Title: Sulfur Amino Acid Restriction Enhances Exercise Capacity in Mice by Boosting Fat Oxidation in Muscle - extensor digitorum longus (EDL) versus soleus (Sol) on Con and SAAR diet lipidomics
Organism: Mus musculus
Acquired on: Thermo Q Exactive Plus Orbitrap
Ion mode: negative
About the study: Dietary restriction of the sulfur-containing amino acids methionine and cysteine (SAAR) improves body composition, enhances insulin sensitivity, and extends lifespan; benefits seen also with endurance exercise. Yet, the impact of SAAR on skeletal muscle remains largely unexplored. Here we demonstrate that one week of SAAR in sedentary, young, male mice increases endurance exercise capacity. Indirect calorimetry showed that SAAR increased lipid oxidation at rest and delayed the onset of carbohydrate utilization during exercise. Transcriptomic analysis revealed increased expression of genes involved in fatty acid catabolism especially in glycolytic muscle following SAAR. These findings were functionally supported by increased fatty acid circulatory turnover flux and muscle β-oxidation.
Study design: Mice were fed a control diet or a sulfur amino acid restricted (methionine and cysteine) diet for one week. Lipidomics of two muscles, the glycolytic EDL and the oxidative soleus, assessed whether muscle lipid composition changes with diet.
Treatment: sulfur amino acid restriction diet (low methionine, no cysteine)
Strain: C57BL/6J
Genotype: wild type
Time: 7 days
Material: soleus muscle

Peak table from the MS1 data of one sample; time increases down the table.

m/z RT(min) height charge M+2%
449.240 6.50 5.1e5 - -
649.345 6.50 4.8e5 1 -
755.407 6.50 4.5e5 - -
697.328 6.50 4.5e5 - -
647.329 6.50 4.4e5 - -
663.324 6.50 4.1e5 - -
473.216 6.50 3.9e5 - -
991.497 6.50 3.7e5 - -
387.203 6.50 3.5e5 - -
387.239 6.50 3.2e5 - -
569.316 6.50 2.6e5 - -
557.297 6.50 2.4e5 - -
829.442 6.50 2.4e5 - -
483.260 6.50 2.3e5 - -
317.140 6.50 2.1e5 - -
585.270 6.52 6.5e5 - -
325.145 6.52 4.2e5 - -
287.187 6.52 4.1e5 - -
443.266 6.52 3.8e5 - -
587.306 6.52 3.3e5 - -
606.321 6.52 3.3e5 - -
221.118 6.52 2.6e5 - -
774.341 6.52 2.1e5 - -
313.203 6.55 1.0e6 - -
681.370 6.55 6.9e5 1 -
610.273 6.55 4.5e5 - -
879.398 6.55 3.1e5 - -
793.386 6.55 2.6e5 - -
463.218 6.55 2.2e5 - -
612.289 6.57 6.1e5 1 -
805.363 6.57 5.9e5 1 44
641.297 6.57 4.8e5 - -
668.315 6.57 4.3e5 - -
747.321 6.57 3.5e5 - -
975.503 6.57 2.8e5 - -
744.367 6.57 2.6e5 - -
263.129 6.57 2.1e5 - -
756.411 6.57 2.1e5 - -
361.143 6.57 2.0e5 - -
209.119 6.57 1.9e5 - -
